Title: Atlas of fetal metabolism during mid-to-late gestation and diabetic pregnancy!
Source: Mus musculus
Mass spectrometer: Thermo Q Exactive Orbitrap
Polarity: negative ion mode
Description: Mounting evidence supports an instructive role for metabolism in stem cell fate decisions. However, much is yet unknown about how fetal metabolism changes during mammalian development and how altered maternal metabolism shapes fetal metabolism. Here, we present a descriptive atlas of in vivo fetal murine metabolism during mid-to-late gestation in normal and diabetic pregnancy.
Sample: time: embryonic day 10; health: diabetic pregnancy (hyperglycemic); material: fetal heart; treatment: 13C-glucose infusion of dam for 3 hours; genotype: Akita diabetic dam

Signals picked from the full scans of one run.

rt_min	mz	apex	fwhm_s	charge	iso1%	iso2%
1.56	249.0766	7.3e5	19	-	-	-
1.56	308.2944	6.5e5	22	-	-	-
1.56	183.0095	5.8e5	19	-	-	-
1.56	393.2397	5.8e5	16	-	-	-
1.56	327.1619	5.4e5	25	-	-	-
1.56	325.2730	5.4e5	16	-	-	-
1.56	400.3047	5.1e5	19	-	-	-
1.56	397.2244	5.0e5	22	-	-	-
1.56	273.2060	5.0e5	19	-	-	-
1.56	249.1490	4.9e5	22	-	-	-
1.61	278.2478	1.6e8	24	1	19	-
1.61	280.2634	1.3e8	24	1	19	2
1.61	199.1689	2.2e7	19	1	14	-
1.61	292.2271	9.1e6	24	1	21	-
1.61	185.1532	5.6e6	16	1	11	-
1.61	213.1846	5.0e6	19	1	12	-
1.61	271.2269	4.8e6	19	1	19	-
1.61	255.2498	4.7e6	25	-	-	-
1.61	241.0709	3.6e6	14	2	20	-
1.61	255.2884	3.5e6	19	-	-	-
1.61	329.2683	3.3e6	25	1	18	-
1.61	205.1584	3.2e6	27	1	18	-
1.61	227.2366	3.1e6	19	1	14	-
1.61	371.2787	3.0e6	25	1	24	-
1.61	373.2942	2.5e6	22	1	25	-
1.61	255.1773	2.2e6	19	-	-	-
1.61	227.2919	1.9e6	16	-	-	-
1.61	197.1532	1.9e6	16	-	-	-
1.61	340.2478	1.9e6	24	-	-	-
1.61	241.1798	1.8e6	16	-	-	-
1.61	283.1906	1.7e6	19	-	-	-
1.61	227.2471	1.6e6	11	-	-	-
1.61	225.1846	1.6e6	16	-	-	-
1.61	324.2529	1.5e6	24	-	-	-
1.61	412.1746	1.5e6	16	-	-	-
1.61	255.1715	1.4e6	16	-	-	-
1.61	270.2064	1.3e6	19	-	-	-
1.61	301.2375	1.1e6	22	-	-	-
1.61	315.2163	1.0e6	16	-	-	-
1.61	239.1279	9.8e5	19	-	-	-
1.61	373.2580	7.9e5	22	-	-	-
1.61	255.1591	7.3e5	22	-	-	-
1.61	170.1296	7.2e5	14	-	-	-
1.61	414.2115	7.0e5	14	-	-	-
1.61	431.3359	6.8e5	22	-	-	-
1.61	211.1691	6.5e5	19	-	-	-
1.61	315.2530	6.3e5	11	-	-	-
1.61	339.1625	5.8e5	16	-	-	-
1.61	286.2134	5.7e5	14	-	-	-
1.61	583.3573	5.1e5	25	-	-	-
1.61	311.2575	4.9e5	16	-	-	-
1.61	341.2685	4.8e5	14	-	-	-
1.61	871.4651	4.8e5	19	-	-	-
1.61	401.2893	4.6e5	30	-	-	-
1.65	171.1375	4.8e7	14	1	10	-
1.65	296.2582	1.5e7	22	1	20	-
1.65	254.2480	7.7e6	24	-	-	-
1.65	294.2425	7.0e6	22	1	21	-
1.65	385.1770	6.7e6	24	1	21	8
1.65	265.1070	6.3e6	22	1	16	-
1.65	385.1641	5.8e6	22	1	29	-
1.65	310.2377	5.2e6	24	1	20	-
1.65	211.1326	3.8e6	16	1	16	-
1.65	253.1437	3.4e6	14	-	-	-
1.65	355.1665	2.9e6	19	1	21	-
1.65	269.1388	2.6e6	19	-	-	-
1.65	255.2055	2.6e6	25	-	-	-
1.65	169.1218	2.5e6	16	-	-	-
1.65	276.2325	2.4e6	22	1	14	-
1.65	255.1965	2.2e6	16	-	-	-
1.65	255.2618	2.1e6	27	1	20	-
1.65	308.2220	1.4e6	22	-	-	-
1.65	313.2368	1.4e6	22	-	-	-
1.65	145.0490	1.3e6	22	-	-	-
1.65	412.1877	1.3e6	19	-	-	-
1.65	227.2190	1.2e6	16	-	-	-
1.65	243.1958	1.0e6	16	-	-	-
1.65	183.1375	1.0e6	16	-	-	-
1.65	278.2639	9.8e5	22	-	-	-
1.65	251.2003	9.4e5	22	-	-	-
1.65	329.2320	9.0e5	16	-	-	-
1.65	229.1796	8.7e5	16	-	-	-
1.65	322.2377	8.2e5	22	-	-	-
1.65	163.1219	8.2e5	11	-	-	-
1.65	429.1537	7.4e5	22	-	-	-
1.65	287.1851	7.1e5	16	-	-	-
1.65	403.1875	6.8e5	16	-	-	-
1.65	327.2524	5.6e5	19	-	-	-
1.65	223.0269	4.9e5	19	-	-	-
1.70	157.1218	5.5e7	14	1	9	-
1.70	417.1538	3.5e7	19	1	23	4
1.70	314.2688	5.3e6	19	1	21	-
1.70	401.1588	5.1e6	22	1	26	-
1.70	226.2165	4.0e6	19	-	-	-
1.70	312.2533	4.0e6	19	1	28	-
1.70	198.1849	2.3e6	16	-	-	-
1.70	213.1482	2.0e6	16	-	-	-
1.70	342.2636	1.4e6	24	-	-	-
1.70	156.1140	1.2e6	16	-	-	-
1.70	149.0228	1.0e6	19	-	-	-
1.70	278.2998	9.6e5	19	-	-	-
1.70	227.2253	9.2e5	22	-	-	-
1.70	280.3159	8.3e5	22	-	-	-
1.70	282.6094	7.4e5	11	-	-	-
1.70	287.2214	6.4e5	16	-	-	-
1.70	372.2735	6.2e5	27	-	-	-
1.70	225.1486	6.1e5	14	-	-	-
1.70	580.3231	5.9e5	19	-	-	-
1.70	210.1487	4.8e5	14	-	-	-
1.70	500.2758	4.7e5	19	-	-	-
1.70	252.2325	4.7e5	16	-	-	-
1.74	143.1061	2.4e8	14	1	8	-
1.74	155.1061	5.5e6	16	1	11	-
1.74	165.0393	2.9e6	16	-	-	-
1.74	149.1061	2.4e6	14	-	-	-
1.74	299.2213	1.7e6	11	-	-	-
1.74	199.1325	1.7e6	19	-	-	-
1.74	227.1276	1.3e6	16	-	-	-
1.74	215.1641	8.8e5	14	-	-	-
1.74	460.1591	7.7e5	16	-	-	-
1.74	358.1859	6.7e5	11	-	-	-
1.74	196.1329	6.2e5	14	-	-	-
1.74	85.0279	4.7e5	27	-	-	-
1.79	163.0749	3.3e7	14	1	9	-
1.79	148.9509	1.8e7	16	-	-	-
1.79	233.0754	1.7e7	14	2	22	-
1.79	141.0905	5.8e6	14	-	-	-
1.79	467.1583	5.4e6	14	1	23	-
1.79	328.2479	4.0e6	16	1	17	-
1.79	433.1486	1.8e6	16	1	26	-
1.79	286.2738	1.4e6	24	-	-	-
1.79	143.0880	1.3e6	14	-	-	-
1.79	242.1748	1.1e6	11	-	-	-
1.79	326.2321	9.3e5	19	-	-	-
1.79	150.9467	9.1e5	14	-	-	-
1.79	162.0181	9.1e5	16	-	-	-
1.79	528.3628	8.9e5	14	-	-	-
1.79	201.1482	8.1e5	16	-	-	-
1.79	903.4417	8.0e5	19	1	69	-
1.79	184.1328	4.9e5	14	-	-	-
1.79	177.0906	4.5e5	19	-	-	-
1.83	431.1329	5.2e6	16	1	23	-
1.83	170.1171	4.2e6	16	1	10	-
1.83	142.0983	3.8e6	11	-	-	-
1.83	232.0675	3.1e6	11	-	-	-
1.83	285.2057	2.4e6	22	-	-	-
1.83	185.1168	2.2e6	16	-	-	-
1.83	255.2723	1.9e6	11	-	-	-
1.83	465.1425	1.6e6	16	-	-	-
1.83	99.0435	1.4e6	16	-	-	-
1.83	155.0697	1.4e6	19	-	-	-
1.83	159.1375	8.9e5	11	-	-	-
1.83	213.1118	8.3e5	16	-	-	-
1.83	445.1126	6.1e5	14	-	-	-
1.83	278.1980	5.9e5	19	-	-	-
1.83	280.2141	4.7e5	22	-	-	-
1.88	129.0905	2.0e7	11	1	7	-
1.88	239.1753	6.0e6	14	1	16	-
1.88	227.1754	2.3e6	14	-	-	-
1.88	415.1382	1.9e6	24	-	-	-
1.88	253.0709	1.6e6	14	-	-	-
1.88	165.0177	1.3e6	16	-	-	-
1.88	173.1168	1.2e6	19	-	-	-
1.88	187.1325	1.2e6	25	-	-	-
1.88	341.2793	1.2e6	14	-	-	-
1.88	255.2803	1.1e6	11	-	-	-
1.88	201.1119	7.2e5	16	-	-	-
1.88	285.1250	7.0e5	8	-	-	-
1.88	556.3231	6.6e5	19	-	-	-
1.88	228.5969	6.4e5	8	-	-	-
1.88	186.1485	5.1e5	8	-	-	-
1.92	357.2381	1.5e7	11	-	-	-
1.92	129.0541	7.8e6	8	-	-	-
1.92	171.1011	3.4e6	16	-	-	-
1.92	271.1906	3.2e6	11	-	-	-
1.92	207.0107	2.8e6	11	-	-	-
1.92	300.1804	2.1e6	11	-	-	-
1.92	127.0748	2.0e6	11	-	-	-
1.92	164.9765	2.0e6	11	-	-	-
1.92	154.0857	1.6e6	8	-	-	-
1.92	199.0962	1.5e6	11	-	-	-
1.92	185.0805	1.3e6	14	-	-	-
1.92	311.0758	1.3e6	11	-	-	-
1.92	249.1695	1.2e6	14	-	-	-
1.92	145.0854	1.2e6	11	-	-	-
1.92	145.1217	1.1e6	11	-	-	-
1.92	187.0961	1.0e6	19	-	-	-
1.92	169.0855	1.0e6	19	-	-	-
1.92	194.9872	7.0e5	11	-	-	-
1.92	213.1594	6.6e5	8	-	-	-
1.92	239.0910	6.5e5	14	-	-	-
1.92	183.1012	5.4e5	19	-	-	-
1.92	843.5259	5.2e5	8	-	-	-
1.92	156.1013	4.8e5	22	-	-	-
1.92	267.0863	4.5e5	11	-	-	-
1.97	135.0435	1.0e8	11	1	9	-
1.97	115.0749	5.9e7	11	1	6	-
1.97	199.1438	5.5e7	11	1	10	-
1.97	190.1434	8.3e6	11	-	-	-
1.97	157.0854	5.0e6	11	1	9	-
